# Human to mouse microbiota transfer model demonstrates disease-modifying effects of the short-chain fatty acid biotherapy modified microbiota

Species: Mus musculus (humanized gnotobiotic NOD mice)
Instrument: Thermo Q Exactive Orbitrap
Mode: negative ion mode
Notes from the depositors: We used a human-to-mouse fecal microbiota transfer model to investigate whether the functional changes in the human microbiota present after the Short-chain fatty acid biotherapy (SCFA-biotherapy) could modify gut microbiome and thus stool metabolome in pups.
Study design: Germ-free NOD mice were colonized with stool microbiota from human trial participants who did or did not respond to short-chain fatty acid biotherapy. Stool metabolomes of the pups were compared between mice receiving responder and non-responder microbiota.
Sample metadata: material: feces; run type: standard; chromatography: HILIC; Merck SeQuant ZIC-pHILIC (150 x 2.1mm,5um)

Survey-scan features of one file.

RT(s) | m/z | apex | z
1629 | 210.9314 | 5.4e5 | -
1629 | 125.0356 | 5.1e5 | -
1629 | 113.0356 | 5.0e5 | -
1629 | 137.0355 | 4.1e5 | -
1629 | 107.0250 | 3.8e5 | -
1629 | 111.0199 | 3.5e5 | -
1629 | 95.0249 | 2.9e5 | -
1629 | 108.0202 | 2.8e5 | -
1629 | 152.0465 | 2.7e5 | -
1629 | 140.0465 | 2.6e5 | -
1629 | 164.0465 | 2.0e5 | -
1629 | 160.8420 | 1.8e5 | -
1629 | 236.9529 | 1.8e5 | -
1629 | 162.8390 | 1.7e5 | -
1630 | 256.9193 | 3.0e6 | -
1630 | 258.9163 | 1.2e6 | 1
1630 | 334.8966 | 1.1e6 | 1
1630 | 232.9246 | 4.2e5 | -
1630 | 171.1390 | 2.9e5 | -
1630 | 257.9186 | 2.8e5 | -
1630 | 277.1808 | 2.1e5 | -
1630 | 94.9740 | 2.1e5 | -
1630 | 292.8914 | 1.9e5 | -
1630 | 288.9088 | 1.8e5 | -
1630 | 187.8610 | 1.7e5 | -
1630 | 94.9684 | 1.7e5 | -
1631 | 172.9578 | 1.7e6 | -
1631 | 154.9473 | 6.7e5 | -
1631 | 254.8819 | 6.4e5 | -
1631 | 122.0359 | 5.5e5 | -
1631 | 157.1233 | 3.7e5 | -
1631 | 102.0559 | 2.4e5 | -
1631 | 330.8613 | 2.0e5 | -
1631 | 332.8594 | 1.9e5 | -
1631 | 140.9860 | 1.7e5 | -
1632 | 94.9805 | 2.9e7 | 1
1632 | 95.9801 | 1.5e6 | -
1632 | 252.8840 | 6.2e5 | -
1632 | 136.0516 | 5.8e5 | 1
1632 | 276.9316 | 4.3e5 | -
1632 | 134.9730 | 3.2e5 | -
1632 | 97.0406 | 3.0e5 | -
1632 | 250.9477 | 3.0e5 | -
1632 | 134.0360 | 2.9e5 | -
1632 | 194.9397 | 2.6e5 | -
1632 | 328.9249 | 2.4e5 | 1
1632 | 121.0406 | 2.3e5 | -
1632 | 127.0512 | 2.3e5 | -
1632 | 113.0719 | 1.9e5 | -
1632 | 115.0512 | 1.8e5 | -
1632 | 173.9573 | 1.8e5 | -
1632 | 406.9020 | 1.7e5 | -
1634 | 94.9851 | 3.8e5 | -
1634 | 198.9542 | 2.9e5 | -
1634 | 110.0359 | 2.8e5 | -
1634 | 94.9879 | 1.8e5 | -
1634 | 109.0406 | 9.9e5 | -
1634 | 148.0515 | 4.2e5 | -
1634 | 92.0253 | 3.2e5 | -
1634 | 91.0301 | 2.9e5 | -
1634 | 111.0563 | 2.6e5 | -
1634 | 124.0515 | 2.5e5 | -
1634 | 163.0625 | 2.5e5 | -
1634 | 150.0671 | 2.4e5 | -
1634 | 137.0242 | 1.9e5 | -
1634 | 123.0563 | 1.9e5 | -
1635 | 94.9927 | 5.3e5 | -
1635 | 230.1548 | 2.6e5 | -
1636 | 116.9284 | 2.0e5 | -
1637 | 199.1702 | 1.8e6 | -
1637 | 269.2123 | 1.9e5 | -
1638 | 172.9698 | 3.6e5 | -
1638 | 132.0566 | 2.7e5 | -
1641 | 166.0542 | 6.2e6 | -
1641 | 120.0566 | 1.7e5 | -
1642 | 168.0500 | 3.2e5 | -
1642 | 206.0467 | 2.1e5 | -
1643 | 271.2278 | 2.1e5 | -
1643 | 129.0920 | 2.0e5 | -
1644 | 106.0410 | 2.5e6 | 1
1644 | 94.9928 | 6.6e5 | -
1644 | 107.0362 | 5.6e5 | -
1644 | 145.0518 | 2.8e5 | -
1644 | 293.1948 | 2.1e5 | -
1644 | 311.1687 | 1.9e5 | -
1645 | 228.2048 | 1.5e6 | -
1645 | 220.1467 | 5.3e5 | -
1645 | 531.2549 | 4.1e5 | 1
1645 | 246.1498 | 3.5e5 | -
1645 | 297.2435 | 2.4e5 | -
1645 | 250.0365 | 2.1e5 | -
1645 | 274.1813 | 2.0e5 | -
1646 | 235.1213 | 2.1e6 | 1
1646 | 237.1242 | 8.0e5 | -
1646 | 288.1564 | 4.7e5 | -
1646 | 138.0196 | 3.2e5 | -
1646 | 286.1772 | 1.7e5 | -
1646 | 169.8340 | 1.7e5 | -
1646 | 283.2641 | 8.6e6 | 1
1646 | 221.1546 | 2.3e6 | 1
